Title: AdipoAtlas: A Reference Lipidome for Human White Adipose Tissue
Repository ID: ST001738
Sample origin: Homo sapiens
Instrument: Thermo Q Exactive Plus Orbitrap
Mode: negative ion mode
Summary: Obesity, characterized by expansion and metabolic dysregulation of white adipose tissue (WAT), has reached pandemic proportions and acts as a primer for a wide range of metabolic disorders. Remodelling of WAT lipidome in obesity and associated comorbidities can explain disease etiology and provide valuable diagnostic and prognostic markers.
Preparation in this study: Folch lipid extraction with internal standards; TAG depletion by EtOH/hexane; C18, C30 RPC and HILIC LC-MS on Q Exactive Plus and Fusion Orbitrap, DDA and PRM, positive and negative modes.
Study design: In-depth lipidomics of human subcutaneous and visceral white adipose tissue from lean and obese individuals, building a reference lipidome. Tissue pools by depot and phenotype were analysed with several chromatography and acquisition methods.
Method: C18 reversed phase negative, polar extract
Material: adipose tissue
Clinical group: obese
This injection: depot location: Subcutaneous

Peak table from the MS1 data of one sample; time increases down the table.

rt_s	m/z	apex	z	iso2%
131	377.137	7.2e4	1	-
131	391.074	6.6e4	-	-
131	393.072	4.9e4	-	-
132	195.139	1.9e5	-	-
132	237.109	1.4e5	-	-
132	337.183	6.1e4	-	-
132	382.153	4.8e4	-	-
132	383.072	4.6e4	-	-
132	409.145	6.5e5	1	3
132	428.069	4.4e5	1	-
132	438.098	3.1e5	-	-
132	611.317	1.5e5	-	-
132	222.158	1.1e5	-	-
132	413.125	6.4e4	-	-
132	559.109	6.2e4	-	-
132	412.075	6.1e4	-	-
132	279.103	5.8e4	-	-
133	187.134	1.9e5	1	-
133	293.185	1.1e5	1	-
133	353.131	5.6e4	-	-
134	419.122	5.3e4	-	-
135	209.155	5.7e4	-	-
136	377.158	5.2e4	-	-
139	195.139	2.8e5	1	-
139	395.244	2.2e5	1	-
140	307.116	1.2e5	-	-
141	201.150	5.4e4	-	-
142	320.886	2.1e5	-	-
142	288.937	6.1e4	-	-
142	524.849	5.9e4	-	-
144	388.874	1.1e5	-	-
144	548.091	5.9e4	-	-
146	194.924	6.0e4	-	-
146	132.868	1.2e6	-	-
147	456.861	1.0e5	-	-
147	538.062	4.9e4	1	-
147	558.119	6.3e4	-	-
148	192.929	1.4e5	-	-
148	310.858	5.4e4	-	-
148	215.165	5.2e4	-	-
148	242.082	3.8e4	-	-
150	170.871	1.5e5	-	-
150	227.129	7.5e4	-	-
151	194.082	2.8e5	-	-
152	239.949	1.3e5	-	-
152	288.937	7.0e4	-	-
152	207.919	5.1e4	-	-
154	207.837	3.0e5	-	-
155	163.847	5.1e4	-	-
156	288.937	6.7e4	-	-
156	249.150	4.8e4	-	-
157	209.834	9.3e4	-	-
157	313.239	4.1e4	-	-
157	232.764	1.3e5	-	-
157	234.761	1.0e5	-	-
157	161.850	6.4e4	-	-
157	311.223	6.0e4	-	-
157	197.808	3.9e4	-	-
158	187.861	4.3e4	-	-
158	427.858	4.0e4	-	-
158	112.986	1.2e6	-	-
160	145.942	4.6e4	-	-
162	249.978	2.6e5	-	-
163	267.197	1.7e5	1	-
163	172.868	1.0e5	-	-
165	293.087	6.2e4	-	-
167	286.051	2.3e5	-	-
167	311.186	1.2e5	1	-
167	329.991	5.2e4	-	-
167	338.023	4.2e4	-	-
167	348.051	3.9e4	-	-
168	291.103	5.4e4	-	-
168	325.202	4.8e4	-	-
169	276.022	3.9e4	-	-
169	319.098	3.8e4	-	-
169	160.842	1.6e5	-	-
169	157.123	8.8e4	-	-
169	241.145	4.0e4	-	-
170	327.994	8.7e4	-	-
170	132.868	1.2e6	-	-
170	229.920	5.5e4	-	-
170	317.965	4.8e4	-	-
170	231.918	4.2e4	-	-
171	288.937	6.9e4	-	-
171	503.201	4.3e4	-	-
171	126.881	1.3e5	-	-
172	469.110	6.9e4	-	-
172	297.153	3.8e5	1	6
172	395.106	6.3e4	-	-
172	365.140	3.9e4	-	-
173	350.126	1.3e5	-	-
173	288.937	6.7e4	-	-
174	411.078	4.1e4	-	-
174	333.135	5.2e5	1	5
174	401.123	1.2e5	1	-
174	323.107	7.3e4	-	-
174	463.093	4.9e4	-	-
175	112.986	1.2e6	-	-
175	162.839	1.5e5	-	-
175	164.836	5.0e4	-	-
175	197.890	4.0e4	-	-
177	437.254	2.5e5	1	-
177	230.766	1.2e5	-	-
178	176.979	5.2e4	-	-
179	288.937	7.1e4	-	-
181	146.923	9.5e4	-	-
184	171.139	1.2e5	-	-
184	293.140	8.0e4	-	-
184	288.937	6.7e4	-	-
187	239.165	5.1e4	-	-
187	660.168	4.4e4	-	-
188	288.937	8.5e4	-	-
188	104.947	5.1e4	-	-
190	277.181	1.9e5	-	-
190	328.904	8.6e4	-	-
192	239.067	1.4e5	-	-
192	322.166	8.7e4	1	-
196	288.937	8.3e4	-	-
196	295.174	5.1e4	-	-
197	294.953	1.0e5	-	-
201	462.879	6.8e4	-	-
201	260.916	5.0e4	-	-
202	294.953	9.2e4	-	-
204	501.100	7.1e4	1	-
204	339.218	3.9e4	-	-
206	266.140	4.9e4	-	-
209	277.145	5.5e4	-	-
211	233.155	9.6e5	1	-
211	295.228	7.7e4	1	-
214	394.296	3.4e5	1	-
214	303.154	8.6e4	1	-
214	365.889	3.8e4	-	-
214	312.172	2.2e5	1	-
214	379.156	1.4e5	-	-
214	247.170	4.0e4	-	-
216	300.067	7.2e4	-	-
216	313.165	6.3e4	-	-
217	447.144	4.5e4	-	-
218	479.265	5.8e4	-	-
219	393.250	6.1e4	-	-
221	415.318	6.6e4	-	-
221	309.174	1.2e6	1	-
221	377.162	1.2e5	1	-
222	271.228	5.5e4	-	-
223	315.254	1.5e5	1	-
223	169.833	7.6e4	-	-
223	291.160	6.0e4	-	-
224	326.205	5.4e4	-	-
225	167.837	9.4e4	-	-
225	325.202	2.6e5	-	-
226	299.919	4.6e4	-	-
230	294.953	1.2e5	-	-
231	222.985	5.4e4	-	-
232	288.937	8.8e4	-	-
236	288.937	9.3e4	-	-
238	396.891	8.1e4	-	-
242	132.868	1.2e6	-	-
242	172.830	4.0e4	-	-
245	294.953	1.3e5	-	-
245	421.188	7.2e4	-	-
245	243.196	4.0e4	-	-
245	295.228	2.1e5	1	-
245	221.155	7.5e4	-	-
246	353.200	5.8e5	1	4
246	288.937	1.0e5	-	-
252	337.151	3.9e4	-	-
253	277.181	2.9e5	1	-
254	293.212	4.5e4	-	-
254	512.299	4.0e4	-	-
255	387.156	4.9e4	1	-
260	421.227	9.6e5	1	3
260	489.214	1.3e5	1	-
260	397.226	3.1e5	1	-
261	557.201	5.2e4	-	-
261	423.223	3.8e4	-	-
262	339.218	9.9e4	-	-
263	288.937	9.8e4	-	-
264	393.172	1.6e5	-	-
264	168.836	5.4e4	-	-
267	170.833	7.8e4	-	-
268	441.253	1.4e5	-	-
268	461.159	5.9e4	-	-
268	327.180	5.9e4	1	-
269	206.973	9.2e5	-	-
271	134.875	4.7e4	-	-
271	250.145	9.8e5	1	-
272	326.188	2.3e5	-	-
273	356.924	4.7e4	-	-
275	485.279	7.5e4	-	-
275	429.154	6.1e4	-	-
276	297.243	1.7e5	1	-
276	288.937	9.4e4	-	-
276	351.138	4.0e4	-	-
276	361.167	2.3e5	1	-
276	378.157	4.2e4	-	-
280	319.228	9.5e4	1	-
280	538.315	1.2e5	-	-
283	288.937	9.7e4	-	-
289	371.223	8.8e4	1	-
290	357.207	3.6e5	1	-
